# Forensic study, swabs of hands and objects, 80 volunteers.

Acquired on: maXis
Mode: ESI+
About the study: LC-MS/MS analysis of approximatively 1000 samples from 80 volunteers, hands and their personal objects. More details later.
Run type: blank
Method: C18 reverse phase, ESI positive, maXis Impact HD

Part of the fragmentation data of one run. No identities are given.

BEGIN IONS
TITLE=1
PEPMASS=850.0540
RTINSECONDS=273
807.988 999
264.024 330
569.050 291
773.703 280
351.890 241
312.902 237
303.979 233
523.950 214
476.749 210
574.983 206
503.401 202
675.978 202
808.060 198
547.799 190
562.812 183
563.912 183
638.274 183
655.962 179
END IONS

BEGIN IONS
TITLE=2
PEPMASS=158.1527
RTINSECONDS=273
158.152 999
113.960 301
141.961 289
106.041 216
107.021 194
99.001 182
143.069 182
102.087 173
151.980 140
106.890 125
97.967 118
149.104 64
102.107 61
END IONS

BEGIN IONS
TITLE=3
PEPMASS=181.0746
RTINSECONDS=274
158.023 999
167.027 536
97.973 512
168.038 512
138.962 503
169.997 471
157.976 456
134.020 440
113.968 431
171.991 424
159.964 384
149.051 336
130.984 328
141.960 328
178.005 320
132.028 272
177.986 240
END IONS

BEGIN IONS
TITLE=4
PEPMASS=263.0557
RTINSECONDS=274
263.054 999
240.983 375
198.945 321
225.037 299
200.921 285
162.007 277
220.070 245
74.956 241
172.949 241
133.969 232
174.976 232
208.019 232
207.111 214
259.003 214
147.980 205
159.012 205
204.010 205
226.042 201
END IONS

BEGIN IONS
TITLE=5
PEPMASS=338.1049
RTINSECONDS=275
338.100 999
145.841 622
290.037 567
320.177 558
146.031 551
313.194 496
328.173 480
326.095 441
96.925 417
279.082 417
150.962 409
319.108 378
297.092 370
289.150 362
277.318 338
332.193 338
199.060 331
295.195 299
END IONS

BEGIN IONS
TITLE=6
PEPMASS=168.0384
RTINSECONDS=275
158.026 999
149.972 567
168.041 489
120.983 453
151.015 439
145.016 425
84.957 376
143.999 376
127.984 333
151.111 312
125.093 269
163.013 262
107.050 213
END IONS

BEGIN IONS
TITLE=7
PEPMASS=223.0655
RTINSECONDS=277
152.051 999
192.011 907
188.002 828
193.905 776
198.959 762
191.004 723
165.939 631
165.095 605
207.033 591
104.906 579
206.162 552
182.988 500
209.010 394
181.134 381
199.071 381
211.014 342
165.123 329
199.023 131
END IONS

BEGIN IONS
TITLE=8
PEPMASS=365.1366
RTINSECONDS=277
365.136 999
282.185 538
87.081 489
257.061 475
251.088 433
357.225 419
296.083 412
89.056 398
112.988 391
328.933 370
150.977 363
172.972 356
339.208 349
250.940 328
303.192 321
311.188 321
314.945 321
326.084 321
END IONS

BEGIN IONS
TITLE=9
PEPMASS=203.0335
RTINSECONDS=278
162.006 999
161.064 377
144.002 333
149.092 289
172.061 289
89.961 279
94.872 264
146.009 260
97.991 255
149.977 245
185.053 235
187.082 235
84.957 230
118.034 206
157.090 201
183.020 201
180.020 166
181.175 122
END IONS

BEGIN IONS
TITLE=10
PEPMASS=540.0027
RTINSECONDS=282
498.500 999
510.036 616
507.501 575
466.170 412
437.129 395
498.987 383
402.021 378
508.009 378
451.509 372
331.035 360
413.986 337
437.969 337
161.031 325
275.803 325
229.933 320
321.915 308
497.123 308
247.937 302
END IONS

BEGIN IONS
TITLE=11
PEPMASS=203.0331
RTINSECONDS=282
143.992 999
162.006 842
157.088 478
101.057 460
178.907 460
188.125 434
198.931 348
END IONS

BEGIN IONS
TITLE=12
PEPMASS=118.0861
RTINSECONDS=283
118.084 999
88.024 179
END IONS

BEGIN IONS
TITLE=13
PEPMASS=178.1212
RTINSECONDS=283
178.121 999
149.056 410
136.143 329
161.011 298
137.073 292
117.956 261
134.036 236
END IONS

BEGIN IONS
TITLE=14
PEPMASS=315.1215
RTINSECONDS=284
149.060 999
273.162 531
179.011 491
310.089 484
251.918 476
128.085 468
232.869 436
299.180 436
245.062 428
274.992 428
102.968 420
111.036 420
239.012 412
186.922 404
286.893 404
311.076 404
315.118 389
237.022 380
END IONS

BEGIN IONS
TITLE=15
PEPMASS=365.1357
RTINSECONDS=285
216.940 999
334.091 959
322.212 933
187.025 920
176.208 842
285.172 828
360.292 815
188.922 802
220.923 763
315.051 736
305.082 697
232.087 684
341.952 670
302.964 592
250.978 579
203.111 565
121.095 552
237.050 552
END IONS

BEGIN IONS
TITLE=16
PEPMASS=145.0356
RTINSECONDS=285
145.032 999
122.017 768
122.057 580
104.004 468
134.036 433
84.962 398
102.970 391
76.928 349
99.080 342
93.954 314
125.979 272
74.887 98
END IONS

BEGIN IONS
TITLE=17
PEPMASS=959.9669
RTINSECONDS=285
959.968 999
820.066 277
733.708 215
934.380 212
824.861 209
678.063 205
941.472 205
640.922 185
477.143 181
487.446 178
921.995 178
159.082 171
862.575 171
548.829 164
227.117 157
867.815 157
805.739 154
195.956 150
END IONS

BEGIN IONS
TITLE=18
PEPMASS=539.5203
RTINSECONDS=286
507.502 999
498.505 659
489.898 539
202.112 513
255.124 500
510.504 466
452.050 453
498.591 453
442.486 446
319.107 433
227.941 413
203.034 400
314.215 400
518.996 400
430.120 393
506.282 393
430.879 360
233.075 353
END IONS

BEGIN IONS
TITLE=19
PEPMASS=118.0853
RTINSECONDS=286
118.088 999
118.114 168
117.887 131
117.071 31
END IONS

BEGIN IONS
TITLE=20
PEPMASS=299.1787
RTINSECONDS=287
193.158 999
121.096 915
260.187 901
213.077 816
257.262 802
235.030 788
153.158 760
286.684 704
229.839 690
239.234 675
258.243 661
254.096 648
216.940 591
297.090 591
291.836 535
218.953 478
250.943 465
257.032 465
END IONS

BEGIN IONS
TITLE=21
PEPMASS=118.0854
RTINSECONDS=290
118.086 999
111.008 247
98.987 242
END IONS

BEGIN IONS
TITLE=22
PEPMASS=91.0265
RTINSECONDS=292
88.024 999
89.013 361
81.961 336
79.022 297
88.082 88
82.883 29
END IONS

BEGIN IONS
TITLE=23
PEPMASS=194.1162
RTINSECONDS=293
140.998 999
176.993 955
112.039 896
105.069 867
131.945 779
151.933 691
169.968 646
135.120 631
97.995 529
136.078 455
169.994 441
146.050 397
189.173 338
107.048 235
END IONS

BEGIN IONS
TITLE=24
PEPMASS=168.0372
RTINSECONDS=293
84.961 999
143.997 789
125.985 781
147.058 546
102.968 529
161.976 504
150.943 445
143.119 411
151.073 395
125.957 378
168.040 353
END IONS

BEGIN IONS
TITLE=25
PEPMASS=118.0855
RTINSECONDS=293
118.086 999
112.349 200
107.511 150
END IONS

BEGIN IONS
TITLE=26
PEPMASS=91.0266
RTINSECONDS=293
88.023 999
79.517 359
89.402 139
END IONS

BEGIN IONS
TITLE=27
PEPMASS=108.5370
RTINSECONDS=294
79.018 999
106.026 999
97.027 932
96.006 919
87.003 879
105.016 799
88.024 653
89.961 653
97.000 480
99.947 453
99.987 373
END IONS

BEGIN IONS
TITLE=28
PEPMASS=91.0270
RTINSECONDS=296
88.023 999
81.017 200
79.017 194
88.078 173
END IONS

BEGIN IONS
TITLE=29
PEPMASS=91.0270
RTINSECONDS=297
88.025 999
79.017 978
88.526 464
81.519 394
75.029 338
79.475 302
88.605 218
END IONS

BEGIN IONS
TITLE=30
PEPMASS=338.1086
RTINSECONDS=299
271.080 999
82.024 717
144.084 693
281.085 682
338.105 682
100.078 658
208.920 646
262.995 634
311.198 634
283.115 623
134.043 600
187.071 588
229.078 576
279.088 529
190.952 494
240.111 482
270.913 470
262.067 423
END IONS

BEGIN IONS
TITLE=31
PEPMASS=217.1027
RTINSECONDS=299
182.000 999
105.036 941
204.055 941
193.975 870
177.014 856
194.992 728
197.015 657
151.975 485
END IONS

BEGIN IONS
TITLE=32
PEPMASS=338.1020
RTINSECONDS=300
313.194 999
205.198 985
243.046 957
188.916 943
257.077 943
98.983 929
246.957 915
237.953 887
258.923 887
331.224 887
279.115 873
234.930 858
277.881 844
298.809 844
260.156 788
315.934 704
313.047 690
202.016 662
END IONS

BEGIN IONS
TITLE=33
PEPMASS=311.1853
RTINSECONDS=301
255.129 999
209.117 944
155.054 641
243.995 632
241.039 605
293.158 605
255.038 586
309.119 559
177.019 550
247.992 541
267.088 513
253.036 504
311.181 504
287.081 495
191.111 477
210.119 467
229.975 449
97.070 440
END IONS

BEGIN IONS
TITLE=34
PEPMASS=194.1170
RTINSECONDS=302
194.113 999
135.039 639
134.091 434
97.991 416
133.965 379
188.922 360
167.068 341
180.018 267
158.999 254
169.984 254
137.849 186
176.980 136
136.074 99
178.052 93
END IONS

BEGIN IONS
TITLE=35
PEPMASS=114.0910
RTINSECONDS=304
114.091 999
88.009 218
END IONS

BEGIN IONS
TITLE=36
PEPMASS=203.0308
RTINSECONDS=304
97.985 999
180.016 737
189.148 510
143.997 460
87.031 452
183.968 430
128.063 387
187.095 357
142.972 350
179.011 335
169.091 241
162.004 117
END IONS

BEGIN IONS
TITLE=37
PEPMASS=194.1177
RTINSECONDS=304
194.120 999
97.987 450
123.082 406
105.062 362
170.988 356
116.000 331
135.041 325
133.965 312
136.074 306
169.945 231
END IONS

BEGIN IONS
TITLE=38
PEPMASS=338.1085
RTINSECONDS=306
336.068 999
188.913 897
302.981 897
316.870 768
152.098 739
235.955 695
194.071 666
252.034 651
273.116 622
338.111 622
313.197 608
230.937 593
284.967 593
237.104 521
225.159 492
192.877 463
243.080 435
201.886 87
END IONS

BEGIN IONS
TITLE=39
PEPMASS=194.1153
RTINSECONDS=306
116.000 999
194.115 685
144.000 438
105.030 423
135.047 423
171.985 408
163.114 394
177.017 387
159.027 306
175.015 306
179.093 306
175.041 299
172.097 284
133.972 270
166.088 262
89.058 255
124.072 160
78.098 117
END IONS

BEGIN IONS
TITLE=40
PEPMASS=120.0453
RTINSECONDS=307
97.027 999
96.010 599
98.985 480
97.996 464
99.035 456
101.954 392
96.994 264
118.015 176
END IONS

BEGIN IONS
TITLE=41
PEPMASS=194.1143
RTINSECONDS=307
194.117 999
146.995 386
170.986 358
179.088 326
169.992 304
133.965 299
97.985 277
169.956 255
185.016 233
98.999 223
171.991 179
153.972 71
167.122 60
END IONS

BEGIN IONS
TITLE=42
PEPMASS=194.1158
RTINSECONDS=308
194.115 999
174.085 507
134.066 430
131.945 392
177.014 361
111.111 346
120.127 346
175.031 338
135.048 315
143.048 300
176.980 277
97.989 254
153.969 238
END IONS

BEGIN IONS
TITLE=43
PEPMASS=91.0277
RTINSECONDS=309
88.021 999
78.977 313
79.015 123
79.029 86
END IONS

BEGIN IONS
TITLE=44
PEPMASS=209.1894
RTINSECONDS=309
209.186 999
125.098 577
183.114 530
206.025 484
93.068 469
149.058 469
199.105 469
162.005 453
151.014 446
108.091 438
192.036 423
133.030 415
207.142 415
125.988 392
153.129 377
143.994 338
191.183 338
95.085 323
END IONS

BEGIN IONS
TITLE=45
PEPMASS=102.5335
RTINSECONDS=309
88.023 999
79.018 451
97.027 315
100.026 145
92.043 142
98.028 131
84.957 129
78.870 125
93.893 118
80.874 94
79.110 81
85.023 68
88.078 59
78.933 50
88.065 28
90.953 26
END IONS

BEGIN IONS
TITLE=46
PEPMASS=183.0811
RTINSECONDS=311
183.081 999
159.966 431
143.994 360
99.969 308
105.038 304
162.010 276
97.970 268
177.215 260
141.954 244
180.010 232
180.029 232
113.966 224
159.991 212
160.983 200
125.040 188
128.852 184
170.057 180
167.089 136
END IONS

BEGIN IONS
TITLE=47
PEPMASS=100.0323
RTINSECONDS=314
88.024 999
97.031 586
79.018 507
END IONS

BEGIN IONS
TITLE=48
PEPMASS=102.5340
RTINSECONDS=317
79.018 999
97.028 474
88.023 447
89.026 185
91.022 143
97.051 124
84.961 122
87.951 112
90.012 34
79.089 29
END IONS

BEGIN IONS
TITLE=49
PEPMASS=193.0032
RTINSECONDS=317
165.054 999
151.978 983
135.044 936
168.972 872
175.052 872
119.999 840
181.076 809
182.061 729
180.015 682
136.067 555
170.988 539
137.047 285
135.002 238
END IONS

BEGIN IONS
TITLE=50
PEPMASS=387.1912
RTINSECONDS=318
387.191 999
331.129 628
275.072 442
175.012 330
341.059 293
334.367 275
354.392 271
265.078 264
338.055 260
312.248 249
176.023 245
245.055 241
283.951 223
227.048 219
197.045 215
344.700 204
360.926 204
292.118 197
END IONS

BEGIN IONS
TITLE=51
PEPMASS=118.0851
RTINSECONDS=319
118.088 999
97.997 387
99.941 348
95.095 270
END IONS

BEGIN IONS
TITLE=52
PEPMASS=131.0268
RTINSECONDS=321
97.029 999
100.036 949
99.985 774
119.015 549
128.967 462
END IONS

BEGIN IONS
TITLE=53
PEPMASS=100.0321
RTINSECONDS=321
88.018 999
98.023 932
82.018 799
79.016 786
79.045 626
END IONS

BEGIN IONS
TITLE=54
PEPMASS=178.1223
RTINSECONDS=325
178.119 999
160.993 447
161.099 374
119.049 301
91.055 285
END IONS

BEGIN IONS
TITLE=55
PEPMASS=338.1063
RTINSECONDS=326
282.015 999
302.193 999
159.107 961
278.139 923
315.089 923
252.903 848
299.177 848
125.006 829
181.081 829
174.022 810
270.949 810
221.002 773
250.868 735
302.846 716
123.113 697
283.170 660
177.027 565
125.033 377
END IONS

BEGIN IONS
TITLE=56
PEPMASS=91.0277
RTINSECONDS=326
88.022 999
79.019 646
82.022 229
81.989 179
END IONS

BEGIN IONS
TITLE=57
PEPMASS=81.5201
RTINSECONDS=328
79.020 999
END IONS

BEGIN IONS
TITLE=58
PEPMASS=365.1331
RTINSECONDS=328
365.132 999
236.043 475
187.025 463
177.017 439
105.026 391
299.118 385
181.086 349
323.268 343
337.201 325
323.208 319
219.969 313
245.071 277
183.093 265
347.329 265
340.237 247
363.242 229
351.248 223
341.254 205
END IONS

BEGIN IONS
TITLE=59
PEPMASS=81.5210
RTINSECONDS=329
79.018 999
END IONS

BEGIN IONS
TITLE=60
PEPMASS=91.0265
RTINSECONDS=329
88.022 999
79.019 219
82.935 205
87.996 125
END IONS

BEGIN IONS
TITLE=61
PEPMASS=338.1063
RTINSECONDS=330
292.027 999
279.108 917
326.907 753
186.004 739
252.173 711
285.128 711
111.054 684
234.942 671
298.923 657
210.973 630
313.078 630
336.264 534
196.859 506
308.142 479
277.215 397
258.856 274
295.202 260
END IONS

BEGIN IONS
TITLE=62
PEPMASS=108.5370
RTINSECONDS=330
87.003 999
98.025 503
106.026 482
97.031 475
88.024 461
96.012 440
99.120 384
100.020 314
END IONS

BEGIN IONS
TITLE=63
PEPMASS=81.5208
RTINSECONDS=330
79.020 999
END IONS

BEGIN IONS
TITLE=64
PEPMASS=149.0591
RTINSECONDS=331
149.057 999
132.064 519
127.044 473
146.059 473
131.998 320
128.023 313
END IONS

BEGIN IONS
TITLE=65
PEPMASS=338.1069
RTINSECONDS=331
305.023 999
289.137 955
155.108 839
193.045 825
331.220 767
140.980 652
296.950 652
318.026 652
200.035 637
237.013 608
243.043 594
334.109 536
280.878 478
277.103 463
158.962 376
270.982 333
317.770 289
317.852 188
END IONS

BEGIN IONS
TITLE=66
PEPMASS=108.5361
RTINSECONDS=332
106.033 999
96.010 957
86.999 886
END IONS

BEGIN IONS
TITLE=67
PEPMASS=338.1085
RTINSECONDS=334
205.965 999
265.088 986
224.945 881
266.706 854
151.065 828
283.128 815
279.079 789
338.112 749
139.075 683
248.967 683
281.098 618
245.978 591
261.055 591
281.919 565
233.944 526
291.121 394
289.698 315
336.195 276
END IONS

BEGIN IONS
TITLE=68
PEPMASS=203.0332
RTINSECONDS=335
143.995 999
131.043 697
162.006 641
121.064 614
185.010 614
180.018 559
203.031 486
163.012 467
98.981 458
150.994 449
162.995 440
181.011 422
178.971 403
179.949 376
133.976 348
97.100 211
END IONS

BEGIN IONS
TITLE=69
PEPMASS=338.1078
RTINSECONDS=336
309.899 999
75.104 921
268.966 895
230.017 869
288.076 791
321.929 791
245.108 739
272.955 726
280.727 700
314.095 687
322.136 675
235.165 636
323.111 636
140.987 584
217.086 571
299.183 545
299.094 532
329.279 532
END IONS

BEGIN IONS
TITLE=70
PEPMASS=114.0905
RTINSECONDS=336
114.090 999
97.066 219
END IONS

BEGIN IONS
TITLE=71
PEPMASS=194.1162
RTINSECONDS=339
194.114 999
177.104 619
165.124 557
140.999 513
109.947 504
145.045 495
167.084 495
122.072 477
82.026 460
154.985 442
173.127 433
135.046 362
188.008 354
148.089 345
149.941 345
135.086 318
170.955 300
136.044 239
END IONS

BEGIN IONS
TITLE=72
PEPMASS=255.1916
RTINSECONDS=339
255.195 999
252.193 731
130.094 684
216.060 684
176.980 620
177.009 462
111.115 453
135.988 453
242.991 453
173.043 426
197.149 426
252.863 407
170.908 398
239.139 361
209.757 324
154.083 296
236.005 296
END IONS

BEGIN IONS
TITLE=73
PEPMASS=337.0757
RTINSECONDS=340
337.076 999
289.032 79
281.058 77
293.143 75
327.965 74
287.032 73
267.102 69
216.060 68
281.251 67
289.113 67
335.295 67
157.931 65
139.107 64
243.042 64
283.292 63
153.090 59
225.058 59
288.924 59
END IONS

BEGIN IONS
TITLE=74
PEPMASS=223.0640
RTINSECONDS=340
223.063 999
181.119 433
188.810 338
210.012 333
190.993 304
168.126 300
114.947 290
193.012 285
195.970 281
210.034 262
207.030 257
177.017 252
205.065 252
198.951 219
124.081 195
209.018 195
205.014 181
198.996 147
END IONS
